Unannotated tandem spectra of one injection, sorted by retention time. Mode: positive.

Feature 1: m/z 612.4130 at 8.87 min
612.4133 100
610.4279 2
609.4197 4
389.2468 3
317.1765 4
311.2930 3
284.2663 4
283.2648 15
175.1449 2
125.0949 2

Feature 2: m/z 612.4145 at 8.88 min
612.4130 100
609.3959 1
317.1719 3
311.2912 1
284.2707 3
283.2617 8
281.1613 1
211.0929 1
181.0817 1
123.0420 2
113.0591 1
95.0866 1

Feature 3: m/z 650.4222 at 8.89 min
650.4219 100
648.4742 17
647.4679 39
133.0866 4

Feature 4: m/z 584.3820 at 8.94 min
584.3798 100
582.4023 4
581.4050 7
581.3701 5
581.3029 3
558.0143 7
487.2996 3
475.9952 2
323.1453 3
312.3058 2
311.2953 12
283.2635 8
237.1145 4
211.0874 3
209.0779 4

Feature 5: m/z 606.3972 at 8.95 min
606.3929 100
604.4490 14
604.3881 6
603.4385 48
545.3755 7
535.3354 8
333.2043 6
313.2001 5
295.1527 5
200.9508 6

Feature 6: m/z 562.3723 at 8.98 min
562.3701 100
560.5138 5
560.4056 11
560.1296 8
559.4172 36
559.1345 12
327.3354 8
311.3102 5
310.3153 23
309.3271 5
299.3036 8
291.1906 5
285.1339 4
283.2849 7
282.2818 17
267.2732 4
261.1449 10
233.1161 6
217.1178 4
207.1376 4
158.9618 6

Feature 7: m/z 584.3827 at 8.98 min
584.3807 100
582.3837 4
581.6084 5
581.3928 7
558.0236 11
343.1554 4
317.1734 6
312.2963 4
311.2965 19
283.2635 10
261.1459 5
255.2311 4
191.0239 4
95.0482 5

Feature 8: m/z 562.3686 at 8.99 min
562.3684 100
560.4119 13
560.1349 36
559.5208 5
559.4152 42
559.1302 50
501.3961 7
415.3488 5
327.3354 6
310.3121 34
305.1700 5
301.2115 6
299.3029 9
283.2831 6
282.2796 39
261.1450 9

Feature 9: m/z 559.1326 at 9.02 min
559.1298 100
311.2903 6
158.9662 8

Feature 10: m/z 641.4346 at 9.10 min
641.4352 100
639.4258 4
638.6199 2
312.2937 1
311.2957 4
283.2607 4
157.1043 1
155.1073 1

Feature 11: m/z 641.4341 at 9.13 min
641.4345 100
639.6050 1
639.3859 1
638.4326 1
505.3312 1
321.2478 1
312.2981 1
311.2947 2
283.2637 4
211.0957 1

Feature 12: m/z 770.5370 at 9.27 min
708.5066 6
635.4258 6
489.2823 19
488.2810 77
198.8614 6
184.0739 100
148.0034 39
146.9829 12

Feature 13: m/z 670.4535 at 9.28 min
670.4556 100
668.6308 7
668.4633 12
667.6266 18
667.4551 26
312.3015 5
311.2982 9
283.2615 5
200.9547 5
195.0993 5

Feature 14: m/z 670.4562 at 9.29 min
670.4568 100
668.6198 4
668.4382 6
667.6261 8
667.4474 5
483.3422 2
312.3053 5
311.2964 5
283.2624 5
211.0979 3
197.0779 3
184.8898 3
138.0556 2
90.9757 3

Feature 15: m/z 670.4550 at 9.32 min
670.4576 100
668.6172 3
667.6138 4
667.4063 2
385.2304 1
312.3091 2
311.2923 3
283.2633 1
137.0578 2

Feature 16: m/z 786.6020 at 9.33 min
786.6047 8
784.4861 2
783.8984 2
783.5624 4
783.2195 3
782.5943 2
725.5045 2
606.5559 15
605.5505 58
354.3012 2
352.2855 3
340.2951 2
339.2882 5
267.2714 3
265.2542 7
186.0764 3
185.0776 4
184.0740 100
146.9824 3
111.1134 3
86.0965 3

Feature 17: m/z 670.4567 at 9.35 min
670.4564 100
667.6247 3
667.4528 2
666.6152 2
312.3031 1
311.2963 4
283.2598 2
111.1149 1

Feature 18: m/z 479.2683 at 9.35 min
479.2682 100
476.3256 7
216.9230 5

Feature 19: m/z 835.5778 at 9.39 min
835.5776 100
833.5724 4
748.4917 5
747.4915 9
307.1546 3
184.0715 5

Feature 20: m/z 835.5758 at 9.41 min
835.5773 100
833.5563 11
752.5013 4
747.4919 13
211.0924 5
184.0798 9

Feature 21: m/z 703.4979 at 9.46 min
703.4976 100
701.4886 4
700.9868 3
700.4799 7
699.9797 8
401.2324 3
313.2793 1
184.0716 8
137.0592 1

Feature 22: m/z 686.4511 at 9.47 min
686.4500 100
684.4920 4
684.4426 3
683.4468 5
349.1990 3
313.3053 3
193.0873 3
184.8854 3

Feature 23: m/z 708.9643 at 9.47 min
708.9657 100
707.4428 19
707.3981 7
706.5455 11
706.5029 12
706.4465 12
705.5039 25
566.5504 7
549.1408 6
387.2513 11
313.2723 7
184.0731 12

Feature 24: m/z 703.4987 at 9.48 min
703.4984 100
701.4778 8
700.9736 6
700.4778 16
699.9772 24
401.2280 3
313.2751 4
184.8914 3
184.0712 8

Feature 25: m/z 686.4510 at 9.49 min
686.4476 100
684.4412 8
683.4422 15
683.3660 5
625.4298 7
447.2867 6
389.2542 5
181.0847 8

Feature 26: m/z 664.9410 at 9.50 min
664.9372 100
662.4848 9
661.4795 20
387.2436 4
311.2942 20
267.1167 4
223.1002 4
136.0644 4
123.0424 4

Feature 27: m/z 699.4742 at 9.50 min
699.4766 100
697.4636 4
697.3682 3
696.4813 4
681.6102 3
680.5893 5
665.4481 3
664.4404 8
401.2310 6
387.2491 4
312.2994 3
311.2962 10
163.1498 3
157.1056 3

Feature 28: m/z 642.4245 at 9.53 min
642.4255 100
640.4650 4
639.4324 5
639.3367 3
549.1442 4
317.2182 3
317.1700 7
311.2970 4
284.2708 7
283.2632 5
267.1208 3
265.1028 3
211.0934 4
181.0846 3

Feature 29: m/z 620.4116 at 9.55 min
620.4119 11
559.0190 3
558.0166 29
541.0092 11
540.0068 100
496.0015 3
478.9913 3
477.9894 35
477.0026 3
475.9944 21
457.9828 6
455.9891 19
416.9615 3
415.9736 11
413.9779 11
395.9691 5
393.9716 20
391.9753 3
373.9653 5
353.9566 5
352.9457 3
351.9601 7
349.9669 3
333.9497 3
331.9552 9
329.9597 3
311.9469 3
309.9516 3
292.9248 3
291.9385 4
290.9286 4
289.9446 7
287.9463 2
274.9324 3
269.9382 3
125.9916 3

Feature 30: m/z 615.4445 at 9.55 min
615.4467 100
613.4161 4
613.3621 6
612.5869 3
557.4567 3
425.3446 10
409.3357 4
329.2451 17
315.1533 4
223.0942 3
221.1180 3
184.8856 4
177.0910 4
137.0553 4

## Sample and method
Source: Homo sapiens
Instrument: maXis
Preparation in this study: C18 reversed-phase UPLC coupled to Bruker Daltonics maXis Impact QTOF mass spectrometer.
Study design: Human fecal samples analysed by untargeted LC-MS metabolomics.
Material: feces
Method: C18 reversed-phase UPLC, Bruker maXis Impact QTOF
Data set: ONR - Human- QTOF
